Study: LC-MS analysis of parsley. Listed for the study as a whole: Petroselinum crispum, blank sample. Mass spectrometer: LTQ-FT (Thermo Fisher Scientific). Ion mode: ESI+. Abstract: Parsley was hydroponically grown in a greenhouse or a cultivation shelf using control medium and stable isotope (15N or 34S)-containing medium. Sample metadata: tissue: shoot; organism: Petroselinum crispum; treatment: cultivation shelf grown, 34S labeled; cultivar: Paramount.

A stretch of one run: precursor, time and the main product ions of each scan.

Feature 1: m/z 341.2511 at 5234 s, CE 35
vs [>50%]: 323.343
m [4-15%]: 247.199 / 305.256
w [<4%]: 121.020 / 134.986 / 173.064 / 183.056 / 187.102 / 299.314

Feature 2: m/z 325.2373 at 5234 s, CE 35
vs [>50%]: 233.139 / 268.147
s [15-50%]: 195.104 / 215.188 / 269.134 / 307.268
m [4-15%]: 135.067 / 163.070 / 197.162 / 283.262
w [<4%]: 121.054 / 167.062 / 173.034 / 212.124 / 247.258 / 251.276 / 266.241 / 284.193

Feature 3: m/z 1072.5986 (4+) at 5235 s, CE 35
vs [>50%]: 909.458 / 1234.598 / 1293.090
s [15-50%]: 409.209 / 842.984 / 1170.322 / 1235.343 / 1465.308
m [4-15%]: 729.536 / 1007.980 / 1025.712 / 1038.984 / 1226.048 / 1259.928 / 1264.919 / 1294.016 / 1322.138 / 1463.833

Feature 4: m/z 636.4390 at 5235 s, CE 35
vs [>50%]: 600.398 / 618.556
s [15-50%]: 414.287 / 430.021 / 508.246 / 617.820
m [4-15%]: 204.219 / 223.141 / 266.172 / 267.308 / 300.296 / 382.792 / 472.518 / 486.514 / 501.111 / 526.354 / 542.641 / 578.621

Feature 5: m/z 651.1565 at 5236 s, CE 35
vs [>50%]: 271.092 / 519.122
m [4-15%]: 433.198 / 565.172
w [<4%]: 475.245 / 633.277

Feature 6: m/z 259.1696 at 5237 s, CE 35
vs [>50%]: 106.962 / 146.965 / 174.050
s [15-50%]: 121.020 / 132.958 / 153.100 / 161.020 / 175.103 / 189.076 / 203.177
m [4-15%]: 90.980 / 92.938 / 104.897 / 119.066 / 142.979 / 148.983 / 163.069 / 231.135

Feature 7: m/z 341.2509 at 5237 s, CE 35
vs [>50%]: 323.242
m [4-15%]: 135.036 / 247.269 / 305.350
w [<4%]: 120.876 / 149.073 / 157.080 / 187.047

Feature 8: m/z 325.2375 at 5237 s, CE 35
vs [>50%]: 233.236 / 268.140
s [15-50%]: 162.988 / 195.030 / 215.185 / 269.169 / 307.293
m [4-15%]: 135.119 / 205.164 / 212.071 / 251.153 / 283.244
w [<4%]: 121.024 / 159.092 / 171.104 / 213.095 / 247.261 / 266.285

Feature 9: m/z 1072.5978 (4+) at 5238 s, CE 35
vs [>50%]: 909.411 / 1234.978
s [15-50%]: 508.427 / 843.077 / 980.989 / 1211.003 / 1236.326 / 1259.913 / 1293.268
m [4-15%]: 409.279 / 845.434 / 910.073 / 1187.226 / 1249.033 / 1260.814 / 1322.216 / 1357.468 / 1605.177

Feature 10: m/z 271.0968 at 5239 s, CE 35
vs [>50%]: 202.970

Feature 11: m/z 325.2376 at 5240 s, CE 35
vs [>50%]: 233.206 / 268.167
s [15-50%]: 195.083 / 215.205 / 269.136 / 307.237
m [4-15%]: 135.106 / 163.057 / 251.287 / 283.125
w [<4%]: 121.022 / 149.015 / 205.171 / 212.018 / 213.178 / 235.200 / 247.297 / 289.225

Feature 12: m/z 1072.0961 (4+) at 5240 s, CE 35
vs [>50%]: 844.579 / 908.603 / 909.565 / 1049.175 / 1054.012 / 1259.969 / 1292.834 / 1321.854
s [15-50%]: 600.533 / 679.591 / 795.374 / 796.671 / 895.386 / 907.345 / 1142.325 / 1234.552 / 1236.953 / 1241.925

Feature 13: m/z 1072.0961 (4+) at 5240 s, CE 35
vs [>50%]: 909.405 / 1235.470 / 1293.140
s [15-50%]: 910.051 / 1234.756 / 1260.103 / 1301.558
m [4-15%]: 409.500 / 508.481 / 778.750 / 779.732 / 843.269 / 845.360 / 853.672 / 1321.128 / 1322.217 / 1364.931 / 1365.641

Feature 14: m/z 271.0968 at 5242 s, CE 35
vs [>50%]: 202.991

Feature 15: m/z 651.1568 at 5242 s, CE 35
vs [>50%]: 271.042 / 519.231
m [4-15%]: 433.129 / 565.225 / 632.508
w [<4%]: 475.111

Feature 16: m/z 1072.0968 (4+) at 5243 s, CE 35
vs [>50%]: 909.706 / 1234.655 / 1235.531 / 1293.442
s [15-50%]: 787.203 / 895.612 / 1108.368 / 1249.007 / 1260.190 / 1322.048
m [4-15%]: 409.408 / 650.513 / 843.130 / 843.778 / 844.931 / 845.608 / 910.500 / 1025.889

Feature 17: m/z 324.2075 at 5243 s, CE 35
vs [>50%]: 268.198
m [4-15%]: 212.141

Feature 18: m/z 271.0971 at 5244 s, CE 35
vs [>50%]: 203.004

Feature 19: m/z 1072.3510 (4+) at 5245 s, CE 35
vs [>50%]: 909.014 / 1025.213 / 1234.739 / 1292.516 / 1321.832
s [15-50%]: 743.550 / 747.539 / 778.967 / 909.729 / 910.606 / 1053.856 / 1055.618 / 1210.837 / 1294.670 / 1365.447 / 1441.386 / 1518.807 / 1875.426

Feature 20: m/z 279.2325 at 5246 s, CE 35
vs [>50%]: 243.258 / 261.257
s [15-50%]: 94.975 / 108.942 / 123.032 / 136.937 / 151.077 / 166.934 / 179.075 / 187.218 / 195.130 / 209.147 / 221.075 / 223.142 / 234.926
m [4-15%]: 161.156 / 173.100 / 177.009

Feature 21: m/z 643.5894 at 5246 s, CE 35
vs [>50%]: 625.402
s [15-50%]: 621.772
m [4-15%]: 253.320 / 275.149 / 370.970 / 401.128 / 428.376 / 451.489 / 478.196 / 509.005 / 515.770 / 533.328 / 550.901 / 597.815 / 605.349 / 607.427 / 614.092 / 620.513

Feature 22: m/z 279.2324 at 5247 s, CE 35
vs [>50%]: 243.211 / 261.251
s [15-50%]: 94.948 / 109.016 / 123.039 / 137.056 / 151.065 / 164.945 / 173.106 / 195.101 / 209.185 / 223.182
m [4-15%]: 80.964 / 163.033 / 166.999 / 179.150 / 219.188 / 235.124

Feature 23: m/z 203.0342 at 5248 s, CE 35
vs [>50%]: 158.988
s [15-50%]: 130.962 / 146.974 / 174.973
w [<4%]: 133.102 / 161.110 / 185.049

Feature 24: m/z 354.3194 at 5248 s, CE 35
vs [>50%]: 313.231
s [15-50%]: 331.186
m [4-15%]: 295.236 / 336.384

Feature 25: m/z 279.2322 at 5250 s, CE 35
vs [>50%]: 243.228 / 261.210
s [15-50%]: 94.959 / 109.024 / 123.054 / 137.066 / 151.070 / 165.107 / 167.031 / 173.072 / 177.045 / 179.162 / 181.089 / 195.154 / 209.090 / 223.161
m [4-15%]: 80.965 / 221.195

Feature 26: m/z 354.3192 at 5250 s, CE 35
vs [>50%]: 313.333
s [15-50%]: 331.073 / 336.378
m [4-15%]: 295.267 / 326.397
w [<4%]: 308.201

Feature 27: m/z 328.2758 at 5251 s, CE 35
vs [>50%]: 309.256 / 310.285
m [4-15%]: 129.052 / 227.175 / 250.280 / 282.344 / 292.328
w [<4%]: 96.990 / 130.966 / 143.009 / 154.962 / 213.243 / 214.198 / 228.025 / 249.246 / 267.122 / 291.307

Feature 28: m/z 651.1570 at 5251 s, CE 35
vs [>50%]: 271.110 / 519.123
s [15-50%]: 272.120 / 520.246
m [4-15%]: 633.461
w [<4%]: 433.130 / 475.835 / 566.302 / 607.341 / 634.275

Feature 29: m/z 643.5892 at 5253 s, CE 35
vs [>50%]: 625.260
s [15-50%]: 583.901 / 626.105
m [4-15%]: 322.897 / 355.398 / 360.891 / 377.192 / 395.310 / 493.453 / 503.687 / 516.605 / 545.760 / 562.636 / 568.988 / 576.217 / 591.125 / 593.554 / 599.418

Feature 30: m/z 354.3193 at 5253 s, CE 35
vs [>50%]: 313.315 / 331.137
m [4-15%]: 295.271 / 336.186

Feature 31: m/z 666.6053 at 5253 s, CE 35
vs [>50%]: 630.478 / 648.694
s [15-50%]: 392.668 / 469.472 / 535.362 / 554.371 / 573.403 / 574.276 / 575.981 / 592.592 / 623.167 / 629.799 / 631.246 / 639.291 / 652.659
m [4-15%]: 401.399 / 421.207 / 560.326

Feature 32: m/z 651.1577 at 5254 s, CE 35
vs [>50%]: 271.072 / 519.171
s [15-50%]: 272.160 / 520.132
m [4-15%]: 433.143 / 565.286 / 566.181 / 633.505
w [<4%]: 475.276

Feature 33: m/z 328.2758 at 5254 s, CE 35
vs [>50%]: 309.356 / 310.375
m [4-15%]: 129.031 / 214.171 / 227.110 / 228.049 / 250.268 / 282.347 / 292.271 / 297.210
w [<4%]: 97.054 / 110.994 / 142.995 / 155.153 / 197.213 / 213.074 / 308.674

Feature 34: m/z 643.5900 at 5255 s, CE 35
vs [>50%]: 625.290
s [15-50%]: 572.218 / 626.527
m [4-15%]: 243.286 / 345.387 / 381.685 / 435.244 / 459.826 / 485.458 / 499.168 / 511.395 / 524.311 / 525.428 / 532.496 / 544.664 / 583.699 / 589.621 / 608.394

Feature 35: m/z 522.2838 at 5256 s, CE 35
vs [>50%]: 504.260
s [15-50%]: 337.313
m [4-15%]: 183.997 / 263.264 / 417.231 / 455.322 / 461.397 / 463.389 / 506.155
w [<4%]: 185.174 / 211.088 / 315.782 / 349.950 / 382.245 / 386.057 / 485.423 / 486.335 / 494.279

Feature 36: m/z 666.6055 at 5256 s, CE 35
vs [>50%]: 568.484 / 610.479 / 633.983 / 648.625
s [15-50%]: 281.913 / 332.343 / 426.268 / 443.533 / 502.393 / 532.323 / 606.245 / 621.239 / 622.305 / 628.542 / 630.266 / 631.355 / 647.392 / 657.691

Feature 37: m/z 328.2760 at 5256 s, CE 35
vs [>50%]: 310.266
m [4-15%]: 110.973 / 129.003 / 143.092 / 214.112 / 227.131 / 249.234 / 250.297 / 292.166
w [<4%]: 96.915 / 108.890 / 111.926 / 130.955 / 141.049 / 183.111 / 213.093 / 228.058 / 291.228

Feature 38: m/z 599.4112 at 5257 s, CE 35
vs [>50%]: 221.129 / 507.495 / 581.424
s [15-50%]: 391.431
m [4-15%]: 203.170 / 237.001 / 259.058 / 325.311 / 355.350 / 373.191 / 441.178 / 469.536 / 475.349 / 493.447 / 501.652 / 537.623 / 539.529 / 563.524

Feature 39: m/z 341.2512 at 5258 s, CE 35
vs [>50%]: 323.316
m [4-15%]: 247.264 / 299.334
w [<4%]: 121.015 / 135.132 / 149.145 / 157.011 / 173.044 / 305.230

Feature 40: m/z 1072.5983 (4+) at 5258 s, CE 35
vs [>50%]: 909.493 / 1234.820 / 1292.717 / 1321.947
s [15-50%]: 409.341 / 845.131 / 901.319 / 1236.167 / 1293.345 / 1322.549 / 1537.908
m [4-15%]: 786.998 / 828.083 / 908.347 / 1225.782 / 1357.691 / 1603.716 / 1818.984

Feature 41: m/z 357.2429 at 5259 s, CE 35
vs [>50%]: 191.079 / 259.171 / 338.708 / 339.344
s [15-50%]: 205.086 / 241.176 / 257.302 / 273.216 / 315.262 / 315.975
m [4-15%]: 149.064 / 151.097 / 177.148 / 188.236 / 254.970 / 283.302 / 301.251 / 325.360

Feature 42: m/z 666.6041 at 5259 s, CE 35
vs [>50%]: 648.279
s [15-50%]: 339.412 / 392.675 / 504.426 / 525.680 / 532.336 / 605.966 / 608.759 / 610.463 / 620.553 / 622.167 / 633.242 / 646.218 / 649.132
m [4-15%]: 300.919 / 316.319 / 467.922 / 511.452

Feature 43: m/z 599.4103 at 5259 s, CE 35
vs [>50%]: 507.443 / 581.566
s [15-50%]: 221.145 / 563.246
m [4-15%]: 183.131 / 232.994 / 237.246 / 364.311 / 365.404 / 369.428 / 391.192 / 415.293 / 419.207 / 448.324 / 525.542 / 539.558 / 543.522 / 567.668

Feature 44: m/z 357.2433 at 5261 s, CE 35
vs [>50%]: 191.014 / 259.149
s [15-50%]: 151.063 / 241.222 / 257.257 / 273.170 / 315.833 / 333.310
m [4-15%]: 149.128 / 175.119 / 187.106 / 189.021 / 205.107 / 221.114 / 230.909 / 315.075 / 321.204 / 325.380

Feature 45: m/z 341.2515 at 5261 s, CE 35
vs [>50%]: 323.248
m [4-15%]: 121.042 / 247.300 / 305.313
w [<4%]: 135.117 / 149.011 / 169.040 / 187.078 / 299.184

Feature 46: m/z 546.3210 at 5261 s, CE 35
vs [>50%]: 405.313
s [15-50%]: 528.511
w [<4%]: 319.293 / 337.281 / 380.144 / 387.423 / 503.336 / 527.804

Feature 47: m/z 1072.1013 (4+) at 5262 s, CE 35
vs [>50%]: 909.591 / 1234.791 / 1293.112
s [15-50%]: 843.155 / 845.298 / 908.756 / 910.219 / 1225.749 / 1235.530 / 1259.624 / 1260.228 / 1281.860 / 1301.394 / 1392.807 / 1406.664
m [4-15%]: 937.222 / 1053.786 / 1818.280

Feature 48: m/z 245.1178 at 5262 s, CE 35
vs [>50%]: 177.072
m [4-15%]: 187.090 / 189.064 / 201.136
w [<4%]: 132.949 / 159.046 / 171.064 / 174.999 / 203.096 / 227.168 / 230.166

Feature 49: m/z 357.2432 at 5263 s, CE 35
vs [>50%]: 191.125 / 259.231 / 339.295
s [15-50%]: 205.144 / 257.180 / 273.111 / 338.389
m [4-15%]: 149.159 / 151.160 / 175.027 / 177.179 / 187.118 / 233.092 / 241.157 / 283.259 / 287.258 / 301.164 / 315.105

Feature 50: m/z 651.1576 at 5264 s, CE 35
vs [>50%]: 271.062 / 519.158
m [4-15%]: 433.143 / 565.163
w [<4%]: 475.164 / 632.601 / 633.375

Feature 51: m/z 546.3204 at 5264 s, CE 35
vs [>50%]: 405.334
m [4-15%]: 528.416
w [<4%]: 319.343 / 337.323 / 387.398 / 503.344 / 527.497

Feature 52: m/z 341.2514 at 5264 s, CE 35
vs [>50%]: 323.254
m [4-15%]: 247.243
w [<4%]: 120.950 / 135.004 / 157.000 / 173.076 / 187.081 / 299.223 / 305.237

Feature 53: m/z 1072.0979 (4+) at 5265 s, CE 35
vs [>50%]: 1234.977
s [15-50%]: 842.932 / 845.396 / 909.568 / 1259.844 / 1293.116 / 1322.120
m [4-15%]: 409.414 / 610.102 / 895.392 / 908.655 / 1000.225 / 1054.495 / 1236.126 / 1301.185 / 1301.913 / 1547.385 / 1684.996

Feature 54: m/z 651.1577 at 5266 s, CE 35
vs [>50%]: 271.164 / 519.152
m [4-15%]: 433.157 / 565.258
w [<4%]: 475.234

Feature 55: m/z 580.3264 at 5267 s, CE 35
vs [>50%]: 287.188 / 341.316 / 410.281
s [15-50%]: 269.282 / 312.325 / 392.363 / 439.433 / 464.068 / 482.166
m [4-15%]: 213.208 / 349.149 / 438.782 / 446.394 / 561.482 / 562.507
w [<4%]: 249.123 / 336.182 / 544.772

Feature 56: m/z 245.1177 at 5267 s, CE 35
vs [>50%]: 176.986
s [15-50%]: 189.000
m [4-15%]: 187.041 / 201.128
w [<4%]: 133.018 / 175.090 / 203.175 / 227.147 / 230.213

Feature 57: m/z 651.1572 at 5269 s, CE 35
vs [>50%]: 271.149 / 519.130
m [4-15%]: 433.164 / 475.237 / 565.191 / 633.266
w [<4%]: 632.434

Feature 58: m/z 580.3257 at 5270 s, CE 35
vs [>50%]: 287.264 / 341.219 / 410.291
s [15-50%]: 269.152 / 312.366 / 392.399 / 439.387 / 482.294
m [4-15%]: 446.272 / 464.166 / 562.235
w [<4%]: 213.109 / 267.208 / 544.425 / 561.394

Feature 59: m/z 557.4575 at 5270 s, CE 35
vs [>50%]: 521.354 / 538.643 / 539.624
m [4-15%]: 291.295 / 355.367 / 369.421 / 373.250 / 401.469 / 409.388 / 419.365 / 437.423 / 487.501 / 503.658
w [<4%]: 307.352 / 395.472 / 423.505 / 429.762 / 473.526

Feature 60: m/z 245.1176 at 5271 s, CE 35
vs [>50%]: 176.999
s [15-50%]: 188.996
m [4-15%]: 187.114 / 201.124
w [<4%]: 132.985 / 159.053 / 203.124
